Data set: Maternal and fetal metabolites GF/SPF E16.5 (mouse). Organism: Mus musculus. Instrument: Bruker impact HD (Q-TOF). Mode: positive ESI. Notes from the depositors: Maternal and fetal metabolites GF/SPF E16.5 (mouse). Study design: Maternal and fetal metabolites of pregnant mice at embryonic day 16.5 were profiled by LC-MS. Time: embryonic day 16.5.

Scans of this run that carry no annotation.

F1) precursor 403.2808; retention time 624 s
110.1066 8
114.0684 9
119.0132 5
141.1103 8
156.9527 9
169.1178 12
180.9588 6
182.9946 6
185.0100 5
223.0206 6
227.9576 6
258.8286 6
262.0048 6
270.0749 10
290.1456 8
315.9743 8
328.2192 7
343.1924 24
348.2248 6
361.2009 9
371.2141 6
380.2470 7
385.2492 6
389.2621 6
396.2688 6
401.2768 13
401.3441 11
403.2814 100

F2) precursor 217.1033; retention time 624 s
76.9262 8
84.9579 9
95.0479 12
133.9276 30
135.9225 6
149.0112 10
161.0950 6
176.9720 10
192.0157 6
203.9727 10
207.0726 13
217.1046 100

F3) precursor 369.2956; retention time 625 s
101.0570 9
124.0853 8
127.0517 14
133.0831 15
137.0550 15
162.8888 10
169.0151 8
247.1632 10
257.0916 7
268.2523 6
280.2710 7
286.2998 8
290.3535 8
294.2109 9
311.2216 15
324.7779 5
333.2729 8
339.1654 8
350.2887 21
355.0567 5
362.2662 8
362.7562 9
367.1842 14
367.3371 27
369.2929 100

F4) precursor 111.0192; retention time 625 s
78.9977 53
79.9965 34
87.0045 35
88.0026 100
89.0042 49
91.0015 17
92.0036 10
97.0067 79
97.9960 9
98.0126 19
99.0515 12
100.0134 28
101.0092 15
102.9552 16
106.0153 47
106.1308 9
109.0180 25

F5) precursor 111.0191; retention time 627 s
78.9968 38
82.9968 14
83.9943 14
87.0006 16
88.0031 92
89.0024 15
97.0081 100
98.0003 46
99.0088 16
100.0119 83
101.0073 12
106.0117 42
108.9894 5
109.0111 30

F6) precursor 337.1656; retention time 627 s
110.1101 16
121.0983 14
139.1099 16
142.9987 22
147.0456 20
154.9964 19
167.0399 15
170.9912 16
173.9597 13
174.9899 38
182.0096 12
183.1832 15
184.9995 14
188.9989 17
191.0309 20
195.0640 12
197.0461 14
198.1881 15
198.9977 12
207.0161 13
213.0394 16
227.0267 18
237.1344 14
254.2396 13
277.0812 18
299.1251 12
319.2949 13
337.1656 100

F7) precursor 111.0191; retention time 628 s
78.9986 49
83.9979 26
87.0045 18
88.0039 100
88.1047 9
88.9991 17
97.0081 87
100.0125 58
101.0093 22
102.9565 20
106.0147 32
109.0065 14
109.1470 10
111.0177 29

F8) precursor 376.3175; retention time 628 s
85.0626 4
112.0259 4
131.0011 9
149.0099 3
151.1274 5
165.1616 3
171.0018 3
181.0607 4
184.0711 6
217.9143 3
225.0407 6
232.1030 4
241.0365 4
244.1518 4
247.2383 3
256.2521 4
265.2553 10
322.2094 6
327.2328 4
334.1645 5
338.7552 3
339.2186 5
339.2816 4
345.9123 4
352.6868 4
357.2975 13
373.8335 4
376.3190 100

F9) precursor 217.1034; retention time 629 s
80.9479 5
117.0635 5
119.0144 4
126.9557 10
130.9993 17
132.8205 6
133.9245 8
135.9170 8
137.9209 5
149.0082 5
153.9400 7
175.9076 4
176.0699 8
176.9518 3
192.8572 5
198.1270 5
207.1314 22
217.1036 100

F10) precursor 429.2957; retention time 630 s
104.1027 8
109.0969 9
131.0018 7
144.0959 6
169.9182 6
177.8356 10
184.0717 6
189.0154 6
200.9943 7
209.9751 6
220.9447 6
281.2195 7
283.1550 6
301.1441 12
338.2017 8
347.2286 10
365.2396 6
370.1931 9
371.2635 9
405.8465 6
413.7334 7
426.2992 7
426.3537 8
427.1654 11
427.2384 21
427.2990 67
427.7919 7
429.2973 100

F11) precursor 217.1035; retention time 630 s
80.9476 46
114.1009 59
133.9249 49
170.1554 92
174.9535 57
174.9975 100
177.0642 57
179.0471 57
192.9753 57

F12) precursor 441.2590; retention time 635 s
83.0822 4
86.0992 4
92.0571 3
124.9942 7
127.0752 3
139.0712 4
151.1451 3
163.0086 2
172.1389 2
186.0160 3
203.1183 3
217.2004 2
228.8962 2
246.9434 2
258.0024 3
259.8898 3
270.3246 2
303.0886 3
311.1968 3
355.8887 3
369.2000 4
400.7402 3
410.0528 4
412.2867 3
413.7698 3
419.3071 3
427.0947 4
441.2604 100

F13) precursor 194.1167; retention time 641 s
110.0581 9
124.0406 8
125.9637 8
135.0426 53
194.1141 100

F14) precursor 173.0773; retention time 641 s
116.9603 10
130.0411 15
131.0647 8
132.0969 10
153.9595 11
163.9714 11
173.0780 100

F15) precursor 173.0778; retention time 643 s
131.0621 10
131.9512 5
132.9293 9
133.9281 7
152.9637 8
153.9579 7
161.0329 11
173.0764 100

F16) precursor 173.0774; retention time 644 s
128.1050 8
130.0601 9
132.8887 4
137.9611 8
141.9415 8
173.0789 100

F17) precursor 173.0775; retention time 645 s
119.9741 10
132.0447 10
133.0564 6
133.9066 11
163.9660 6
173.0768 100

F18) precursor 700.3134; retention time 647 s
109.9732 2
124.9936 2
184.0725 86
185.0743 4
337.0237 4
581.2350 5
582.2434 3
637.3055 7
638.3056 3
659.2867 100
660.2271 3
660.2902 39
661.2927 12

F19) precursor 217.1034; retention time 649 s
133.9292 6
159.0402 4
174.9555 12
176.9488 3
215.1237 8
217.1039 100

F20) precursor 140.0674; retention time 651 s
80.9494 8
96.0791 10
98.9772 9
101.9448 10
115.9602 6
116.9716 6
117.9581 9
140.0690 100

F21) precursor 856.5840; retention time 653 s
86.0932 7
119.0812 8
146.9816 22
184.0713 100
315.0117 7
367.1619 7
491.3113 10
577.5406 13
601.5156 25
669.4818 8
670.4849 7
673.5142 21
674.5184 9
674.5636 10
706.8846 7
713.4803 9
784.6076 7
797.5053 34
798.5226 11
799.5170 13
801.5508 8
803.4822 8
852.6311 12
852.6696 13
853.5765 9
853.6920 30
854.5556 33
856.5867 94

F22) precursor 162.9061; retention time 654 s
122.1000 83
144.9937 100
162.9083 59

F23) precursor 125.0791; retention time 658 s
80.0466 24
81.9751 11
84.0659 21
84.9589 15
106.0275 28
115.9630 13
119.9582 16
125.0773 100

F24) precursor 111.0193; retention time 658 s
78.0017 7
78.9972 26
79.9948 6
81.9644 8
83.9957 19
88.0033 100
88.9987 10
90.0664 9
97.0090 67
97.9713 9
98.0001 13
100.0125 16
101.0109 6
106.0157 22
109.0235 13

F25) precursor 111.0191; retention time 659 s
78.9976 28
79.9922 4
83.9967 6
88.0025 100
88.9983 11
91.0078 10
92.0045 7
92.0927 4
97.0090 91
98.0065 15
99.0287 5
100.0143 30
106.0135 7
106.1356 3
106.9452 4
107.0124 10
109.0188 24

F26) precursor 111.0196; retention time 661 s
77.9960 5
78.9998 30
79.9954 10
83.0609 7
83.9968 17
84.9948 10
88.0036 100
89.0018 9
92.9961 13
97.0088 64
100.0125 88
101.0090 17
101.9456 15
106.0139 17
109.0176 24

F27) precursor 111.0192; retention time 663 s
78.9964 65
83.9941 12
87.9811 6
88.0045 54
90.0014 14
91.0057 25
97.0093 100
98.0053 19
100.0097 94
100.9453 12
109.0180 72
111.0212 14

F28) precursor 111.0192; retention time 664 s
78.9977 30
83.9969 28
87.0033 14
88.0043 100
91.0078 12
92.0023 15
93.0337 12
97.0092 77
97.9969 13
100.0125 47
101.0093 13
106.0149 9
108.9044 6
109.0171 28

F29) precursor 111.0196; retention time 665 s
75.9457 7
78.9979 52
79.9945 30
88.0035 100
88.9977 9
91.0087 21
92.9462 6
93.0028 11
97.0108 23
97.9989 16
100.0117 57
102.9520 10
109.0172 10
111.0191 13

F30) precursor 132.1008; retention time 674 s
86.0968 100
88.0088 18
91.0092 9
97.0077 28
101.0096 14
103.0948 4
111.0206 33
115.9577 7
117.9583 5
120.0243 7
121.9655 16
132.0992 80

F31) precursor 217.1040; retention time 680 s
135.9221 11
151.9425 7
165.0064 10
174.9513 6
175.0833 7
175.9569 6
176.9513 12
217.1028 100

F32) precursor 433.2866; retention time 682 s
124.9992 3
173.0834 5
174.9871 5
182.9713 3
184.0714 6
186.0879 5
188.1042 9
202.1194 4
203.1136 5
211.0202 3
214.1247 4
216.1372 11
217.1410 5
231.1511 11
236.0852 3
268.1778 3
333.1505 3
361.1924 3
362.2001 3
375.2061 10
376.2098 4
377.2138 4
377.2356 5
386.1868 3
417.2436 8
418.2602 4
419.2553 5
433.2831 100

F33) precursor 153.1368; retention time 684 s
111.0862 11
125.0820 5
137.1028 11
142.9731 12
153.1388 100

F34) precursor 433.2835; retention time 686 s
128.0662 4
142.9736 5
174.1072 4
178.9977 4
184.0733 12
187.9280 4
188.0958 5
189.0091 4
198.9975 5
202.1268 6
203.1185 6
215.1473 6
216.1343 12
217.0464 4
231.1487 9
251.0607 5
257.0635 5
283.2656 5
293.1321 5
333.1593 7
367.7226 5
373.1991 5
374.1999 5
375.2045 11
377.2239 8
391.2273 5
418.2537 5
433.2858 100

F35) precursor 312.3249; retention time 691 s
107.0850 13
114.0945 10
115.0524 11
121.1023 7
123.0476 10
154.0889 8
158.9834 7
171.9742 8
176.1340 10
212.0412 11
255.0500 12
270.2407 9
275.0970 9
280.1663 8
290.9057 12
310.1148 6
310.2093 5
310.2363 9
312.3278 100

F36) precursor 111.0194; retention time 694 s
78.9968 43
83.9964 17
88.0042 100
92.0022 19
95.0712 16
97.0109 23
97.9986 39
100.0128 79
100.9526 5
101.0084 44
106.0097 16

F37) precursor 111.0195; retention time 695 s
78.0012 13
78.9993 23
79.9968 12
88.0030 100
88.9982 11
97.0065 41
98.0026 10
100.0129 33
100.9977 11
109.0171 19

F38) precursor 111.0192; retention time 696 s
78.9995 10
88.0031 100
89.0021 8
92.0482 5
93.0008 9
97.0077 68
97.9780 8
97.9971 11
100.0106 60
106.0092 9
109.0177 19

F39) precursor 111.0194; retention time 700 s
78.9971 21
83.9986 12
88.0028 84
89.0018 24
97.0092 100
98.0077 23
100.0128 56
101.0111 14
106.0125 26
106.9747 16
109.0187 57

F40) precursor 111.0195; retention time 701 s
78.8885 9
79.0011 21
79.9949 14
83.9945 13
88.0049 100
89.0012 10
93.0004 15
97.0102 71
98.0059 24
100.0103 64
101.0094 14
106.0189 16
109.0208 26
111.0229 20

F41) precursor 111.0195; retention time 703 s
78.9989 90
84.9443 13
88.0037 100
95.1148 8
97.0071 28
98.0041 16
100.0121 23
107.8678 13
109.0185 38
111.0198 21

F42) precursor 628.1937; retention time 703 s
167.0525 6
207.0305 8
223.0626 46
224.0616 5
225.0428 25
227.0331 6
266.9971 12
267.9987 4
281.0496 16
282.0515 7
285.0056 20
297.0797 8
299.0607 27
300.0641 8
341.0128 7
355.0679 50
356.0688 9
357.0669 12
359.0312 12
360.0260 6
371.1001 100
372.1010 34
373.0968 17
389.1088 5
429.0900 5
445.1214 26
446.1154 12
447.1118 7

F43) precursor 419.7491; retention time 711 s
106.9897 18
124.9989 26
143.0026 20
150.9815 31
163.0145 42
172.0751 24
178.9826 20
184.0734 22
184.9844 22
185.0113 18
189.0002 19
201.0211 22
205.0548 17
215.0220 25
217.0217 20
223.0132 18
225.0178 17
225.0398 19
231.0251 18
248.9712 17
252.0722 22
264.0321 18
337.1680 21
348.1812 23
358.1740 35
361.1638 100
363.1597 50
377.7547 23

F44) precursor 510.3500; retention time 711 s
81.0662 6
83.0864 10
153.9719 8
155.0038 6
175.0116 5
177.1161 5
189.9876 7
195.9944 8
240.0212 8
266.0154 5
343.1942 8
351.2043 8
373.2101 11
377.1810 5
406.8652 8
407.9549 5
463.6793 5
484.9548 8
491.0847 8
496.1558 6
499.3567 6
499.8526 5
507.2392 5
507.4390 5
508.3701 13
508.4727 5
508.5869 81
510.3450 100

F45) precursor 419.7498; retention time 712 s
83.0820 18
124.9998 38
150.9740 23
155.0014 18
164.0184 18
166.9947 21
184.0764 59
185.0117 34
195.0026 19
195.0327 37
198.9911 45
201.0098 19
207.0637 31
211.0215 20
217.0176 21
217.0491 27
223.0326 22
225.0243 31
239.0529 34
260.1485 23
263.0560 27
294.8036 19
305.1143 20
333.1700 18
340.1031 19
358.1780 20
361.1717 100
363.1619 38

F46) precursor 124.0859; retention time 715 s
115.9628 3
124.0848 100

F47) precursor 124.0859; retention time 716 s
115.9615 5
124.0860 100

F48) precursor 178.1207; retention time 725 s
119.0494 10
128.9526 6
135.9236 9
136.0849 7
153.9360 4
161.0725 5
178.1236 100

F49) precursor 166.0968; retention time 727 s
81.0426 10
84.9601 9
123.0757 11
124.0841 17
125.0673 5
137.1031 6
166.0987 100

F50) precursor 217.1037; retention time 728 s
120.0500 10
175.0782 7
176.9549 6
191.1371 10
192.9612 7
200.0603 8
217.1016 100

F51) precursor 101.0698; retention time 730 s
83.0254 5
83.0854 3
85.0648 6
98.9961 7
101.0693 100
